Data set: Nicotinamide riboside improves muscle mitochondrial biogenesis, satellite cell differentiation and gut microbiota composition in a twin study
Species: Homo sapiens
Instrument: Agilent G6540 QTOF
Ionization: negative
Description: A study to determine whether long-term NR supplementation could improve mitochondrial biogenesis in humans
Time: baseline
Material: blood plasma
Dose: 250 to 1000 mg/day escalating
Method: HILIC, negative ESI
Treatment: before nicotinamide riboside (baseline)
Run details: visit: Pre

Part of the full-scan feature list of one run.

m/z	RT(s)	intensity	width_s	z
1404.747	280	9.6e2	8	-
1336.757	280	1.1e3	10	-
1234.773	280	9.5e2	10	-
894.841	280	8.0e2	7	-
1268.771	281	1.2e3	10	-
826.854	281	1.1e3	10	-
1098.803	282	1.1e3	7	-
1166.787	282	1.0e3	6	-
314.993	282	8.0e2	4	-
962.825	283	1.2e3	7	-
354.986	283	7.9e2	4	-
430.998	284	7.9e2	7	-
338.993	284	1.1e3	4	-
408.993	284	9.9e2	12	-
488.994	284	7.8e2	10	-
492.996	284	7.7e2	9	-
599.002	285	1.0e3	12	-
540.997	285	8.7e2	13	-
578.866	285	7.8e2	11	-
334.990	285	7.7e2	10	-
194.991	286	8.8e2	6	-
555.002	286	7.8e2	10	-
646.859	286	1.0e3	4	-
350.995	286	8.1e2	8	-
472.997	287	8.5e2	11	-
300.994	287	8.2e2	10	-
553.000	287	8.0e2	8	-
294.985	288	1.1e3	13	-
346.996	288	9.2e2	7	-
339.001	288	9.2e2	6	-
687.000	288	8.2e2	17	-
663.006	289	8.6e2	9	-
296.998	289	7.9e2	13	-
376.989	289	1.1e3	11	-
356.995	289	1.0e3	13	-
766.989	289	8.1e2	7	-
452.993	289	8.0e2	16	-
600.983	290	8.1e2	6	-
256.985	291	9.1e2	12	-
350.990	291	8.7e2	22	-
376.992	291	8.5e2	15	-
502.996	291	8.3e2	18	-
699.008	291	7.8e2	10	-
336.996	291	8.9e2	5	-
423.000	291	8.2e2	5	-
384.992	292	9.1e2	14	-
322.995	292	7.7e2	10	-
358.996	293	1.1e3	12	-
570.985	294	1.0e3	4	-
338.994	295	9.2e2	6	-
432.995	295	8.2e2	10	-
376.987	296	1.1e3	7	-
235.008	296	1.1e3	5	-
582.998	296	7.9e2	17	-
772.994	297	8.8e2	4	-
622.992	297	7.8e2	13	-
406.997	298	1.1e3	17	-
654.999	298	8.5e2	34	-
666.999	298	8.3e2	13	-
586.991	298	7.9e2	4	-
430.993	298	7.8e2	11	-
372.998	299	9.3e2	10	-
346.997	299	9.0e2	6	-
341.002	299	1.0e3	14	-
206.104	300	1.0e3	2	-
94.996	300	1.0e3	4	-
356.995	300	9.4e2	10	-
516.997	300	8.6e2	12	-
498.998	300	8.5e2	13	-
394.984	300	9.9e2	16	-
555.000	300	9.4e2	45	-
494.983	300	8.2e2	5	-
444.985	300	7.9e2	9	-
423.004	300	7.8e2	4	-
236.980	300	7.7e2	17	-
450.999	301	9.8e2	6	-
226.994	301	9.4e2	7	-
300.991	301	8.8e2	12	-
530.993	301	8.6e2	8	-
671.001	301	8.0e2	39	-
665.002	301	7.8e2	9	-
296.997	301	7.7e2	4	-
505.002	302	9.6e2	6	-
615.003	302	9.3e2	23	-
551.000	302	8.9e2	11	-
293.048	302	8.8e2	2	-
587.000	302	8.5e2	6	-
582.997	302	7.8e2	14	-
889.009	302	7.7e2	13	-
571.003	302	7.7e2	8	-
558.991	302	7.6e2	15	-
336.994	302	1.1e3	3	-
482.999	302	8.8e2	23	-
470.995	302	8.7e2	14	-
600.996	302	8.7e2	26	-
544.992	302	8.6e2	4	-
602.997	302	8.5e2	9	-
274.994	302	8.2e2	13	-
434.994	302	8.1e2	13	-
560.997	302	7.9e2	42	-
402.998	303	9.8e2	42	-
562.999	303	8.7e2	23	-
422.997	303	8.6e2	10	-
368.996	303	7.7e2	4	-
653.010	303	7.7e2	9	-
356.989	303	8.8e2	4	-
526.996	304	9.3e2	23	-
344.984	304	8.5e2	4	-
496.995	304	8.4e2	17	-
462.996	305	7.8e2	11	-
694.997	305	7.8e2	4	-
394.987	306	1.0e3	3	-
186.104	306	8.8e2	33	-
306.997	306	7.9e2	5	-
486.990	307	8.4e2	9	-
440.991	307	7.9e2	4	-
350.994	307	7.8e2	7	-
631.008	307	1.1e3	7	-
314.988	307	9.6e2	8	-
452.999	307	9.0e2	15	-
534.993	307	8.0e2	6	-
456.996	307	7.8e2	12	-
562.995	307	7.8e2	9	-
132.868	308	9.4e2	5	-
552.996	308	8.6e2	22	-
704.998	308	7.9e2	39	-
480.993	308	8.9e2	32	-
634.995	309	8.8e2	23	-
358.998	310	1.2e3	15	-
332.997	310	1.1e3	9	-
348.993	310	1.0e3	14	-
280.986	310	9.2e2	4	-
336.988	310	9.0e2	5	-
384.992	310	9.0e2	5	-
314.995	310	8.6e2	5	-
416.998	310	8.4e2	16	-
434.991	310	8.3e2	3	-
476.988	310	7.9e2	26	-
512.996	311	8.6e2	34	-
466.998	311	8.4e2	43	-
541.002	311	8.1e2	4	-
564.999	311	7.9e2	15	-
268.987	311	1.2e3	34	-
500.996	311	9.5e2	31	-
248.997	311	9.0e2	7	-
450.993	311	8.7e2	10	-
386.991	311	8.4e2	15	-
538.994	311	8.2e2	18	-
744.985	312	7.7e2	10	-
274.992	313	9.4e2	10	-
382.996	313	8.9e2	16	-
317.000	313	8.8e2	5	-
692.999	313	8.2e2	15	-
535.000	313	8.2e2	4	-
767.003	313	8.1e2	6	-
424.987	313	1.2e3	15	-
384.996	313	1.0e3	12	-
259.001	313	9.9e2	33	-
454.999	313	9.5e2	9	-
506.996	313	8.2e2	12	-
505.000	313	8.1e2	9	-
551.002	314	1.2e3	14	-
492.992	314	9.5e2	4	-
530.995	314	9.2e2	12	-
608.994	314	8.9e2	7	-
250.995	314	8.8e2	24	-
298.993	314	8.7e2	9	-
324.992	314	1.2e3	25	-
585.000	314	1.0e3	12	-
537.002	314	9.5e2	29	-
356.993	314	9.4e2	6	-
568.993	314	8.9e2	5	-
663.007	314	8.7e2	17	-
386.995	314	8.4e2	6	-
558.991	314	8.1e2	10	-
617.001	315	9.4e2	18	-
526.994	315	9.3e2	8	-
515.001	315	8.9e2	5	-
212.997	315	8.7e2	14	-
396.996	315	8.6e2	24	-
304.992	315	8.2e2	21	-
718.998	315	8.0e2	17	-
604.993	315	8.0e2	10	-
637.002	315	7.9e2	38	-
529.004	315	7.8e2	9	-
412.994	315	7.7e2	13	-
510.991	315	7.7e2	3	-
468.996	316	9.7e2	21	-
524.999	316	8.6e2	19	-
254.989	316	8.2e2	15	-
296.995	316	8.1e2	19	-
248.054	316	8.0e2	3	-
717.012	316	7.9e2	5	-
325.055	316	1.1e3	13	-
400.994	316	1.0e3	2	-
762.997	316	1.0e3	6	-
528.994	316	9.4e2	6	-
649.001	316	8.4e2	9	-
494.975	316	8.1e2	3	-
426.990	316	8.0e2	14	-
682.999	316	7.8e2	20	-
94.995	317	1.0e3	13	-
490.996	317	1.0e3	28	-
422.998	317	9.6e2	4	-
644.962	317	7.7e2	12	-
458.992	318	1.1e3	43	-
406.992	318	1.1e3	21	-
180.988	318	9.8e2	20	-
102.957	318	9.4e2	14	-
334.992	318	9.0e2	6	-
552.991	318	8.2e2	9	-
176.998	318	7.8e2	13	-
130.992	318	1.1e3	20	-
502.998	318	8.9e2	18	-
414.999	318	8.7e2	25	-
312.989	318	8.6e2	9	-
118.993	318	8.5e2	24	-
318.982	318	7.8e2	5	-
540.986	318	7.7e2	4	-
508.994	319	9.8e2	48	-
392.985	319	9.4e2	17	-
522.996	319	8.0e2	39	-
388.999	319	1.2e3	12	-
242.989	319	9.5e2	20	-
605.002	319	9.4e2	7	-
366.989	319	8.8e2	7	-
456.997	319	8.3e2	4	-
733.003	319	8.0e2	3	-
626.999	319	7.9e2	10	-
371.000	319	7.8e2	12	-
226.065	320	1.2e3	13	-
434.997	320	1.1e3	10	-
101.024	320	9.2e2	10	-
298.997	320	7.9e2	9	-
498.995	320	7.8e2	9	-
268.987	321	1.2e3	9	-
376.993	321	1.2e3	7	-
444.980	321	1.1e3	6	-
511.000	321	1.1e3	9	-
218.989	321	1.1e3	25	-
131.035	321	9.7e2	4	-
476.985	321	9.6e2	9	-
316.948	321	9.2e2	10	-
71.014	321	8.8e2	10	-
518.996	321	8.7e2	34	-
295.054	321	8.6e2	18	-
386.997	321	7.9e2	4	-
356.993	321	1.1e3	4	-
306.998	321	1.0e3	14	-
420.997	321	9.4e2	37	-
545.009	321	8.9e2	5	-
488.995	321	8.6e2	35	-
338.995	321	8.6e2	7	-
779.004	321	8.5e2	31	-
664.996	321	7.6e2	18	-
438.996	322	1.0e3	32	-
190.995	322	9.6e2	13	-
405.001	322	8.3e2	12	-
563.000	322	7.8e2	15	-
552.996	322	7.7e2	16	-
376.990	322	1.1e3	16	-
663.001	322	8.4e2	8	-
504.999	322	8.2e2	4	-
310.992	322	8.1e2	7	-
661.000	322	8.1e2	14	-
466.994	322	7.7e2	7	-
416.993	322	7.6e2	13	-
450.997	323	1.1e3	26	-
336.991	323	9.1e2	24	-
600.998	323	8.4e2	18	-
291.007	323	8.3e2	19	-
454.999	323	8.3e2	6	-
523.004	323	8.1e2	6	-
522.996	324	1.1e3	26	-
532.994	324	8.2e2	7	-
642.988	324	7.6e2	4	-
440.996	324	1.1e3	22	-
436.991	324	9.7e2	24	-
334.989	324	9.5e2	2	-
486.994	324	8.5e2	15	-
577.004	324	8.3e2	7	-
474.992	324	8.1e2	13	-
423.001	324	8.1e2	13	-
373.000	324	8.0e2	12	-
542.989	324	7.9e2	7	-
452.997	325	1.1e3	13	-
444.990	325	9.5e2	6	-
546.995	325	9.0e2	30	-
484.999	325	8.9e2	27	-
584.996	325	8.1e2	9	-
506.995	325	8.0e2	8	-
442.998	325	7.7e2	10	-
388.992	325	1.0e3	6	-
342.985	325	8.6e2	12	-
542.999	325	8.3e2	5	-
1033.989	326	1.2e3	29	-
314.991	326	1.1e3	10	-
344.985	326	1.0e3	14	-
550.994	326	1.0e3	9	-
594.997	326	9.3e2	10	-
470.993	326	9.3e2	20	-
340.994	326	8.2e2	4	-
368.109	326	8.1e2	9	-
512.999	326	7.9e2	5	-
713.005	326	7.7e2	13	-
366.110	327	1.1e3	13	-
504.998	327	9.2e2	28	-
346.996	327	8.8e2	21	-
149.045	327	8.8e2	12	-
570.995	327	8.5e2	35	-
643.000	327	8.3e2	3	-
322.996	327	8.2e2	15	-
733.011	327	7.9e2	6	-
192.991	327	7.8e2	26	-
718.999	327	7.7e2	13	-
292.986	327	7.7e2	34	-
622.994	327	7.7e2	13	-
368.987	327	8.9e2	6	-
520.997	327	8.1e2	12	-
540.999	327	7.8e2	6	-
318.987	328	9.3e2	13	-
316.993	328	8.7e2	10	-
483.008	329	8.9e2	6	-
693.001	329	8.3e2	12	-
468.994	329	7.8e2	27	-
667.003	329	7.7e2	9	-
300.993	329	1.1e3	33	-
632.991	329	8.6e2	13	-
519.001	329	8.2e2	5	-
500.999	330	1.1e3	8	-
338.992	330	8.3e2	8	-
406.990	330	8.5e2	10	-
481.000	330	8.5e2	7	-
400.995	330	7.9e2	18	-
191.995	331	1.2e3	3	-
458.990	331	8.8e2	13	-
487.002	331	7.6e2	10	-
350.989	332	9.7e2	4	-
514.996	332	9.3e2	14	-
408.990	332	9.3e2	10	-
356.994	333	8.7e2	2	-
370.998	333	7.9e2	10	-
501.000	336	7.7e2	4	-
529.001	337	8.1e2	4	-
446.989	338	7.9e2	11	-
384.936	338	9.8e2	2	-
434.995	340	8.7e2	12	-
296.998	340	8.3e2	18	-
230.985	340	8.7e2	7	-
534.997	340	8.4e2	32	-
482.991	341	8.6e2	9	-
627.000	341	7.7e2	28	-
406.996	341	1.1e3	14	-
344.988	341	9.1e2	22	-
334.995	341	8.5e2	7	-
394.986	341	7.8e2	11	-
584.997	341	7.8e2	25	-
442.993	341	7.7e2	12	-
423.001	343	1.0e3	4	-
498.998	343	9.8e2	17	-
560.997	343	8.2e2	21	-
396.994	343	1.0e3	22	-
314.991	343	9.5e2	9	-
590.991	343	8.6e2	15	-
490.998	343	8.5e2	5	-
483.004	343	7.8e2	4	-
638.995	343	7.8e2	10	-
228.993	344	8.0e2	15	-
370.995	345	8.4e2	12	-
480.996	346	9.1e2	6	-
484.999	346	8.9e2	12	-
497.002	346	7.9e2	6	-
792.999	346	7.8e2	10	-
300.996	347	9.4e2	6	-
226.992	347	9.3e2	4	-
368.989	347	9.2e2	15	-
384.993	347	8.8e2	26	-
202.996	347	8.4e2	11	-
354.991	347	8.4e2	10	-
132.867	347	8.0e2	21	-
294.985	347	1.2e3	17	-
466.995	347	8.9e2	10	-
386.991	347	8.8e2	7	-
438.992	347	8.6e2	18	-
262.994	347	8.5e2	20	-
451.000	347	8.5e2	10	-
598.999	347	8.5e2	54	-
530.998	347	8.4e2	15	-
601.002	347	8.3e2	24	-
394.980	347	8.1e2	7	-
544.994	347	8.0e2	4	-
314.996	347	7.8e2	6	-
399.002	347	7.7e2	7	-
306.997	348	1.2e3	22	-
341.001	348	1.0e3	10	-
564.996	348	1.0e3	6	-
344.982	348	1.0e3	6	-
450.993	348	9.9e2	7	-
360.995	348	9.4e2	6	-
456.993	348	9.4e2	35	-
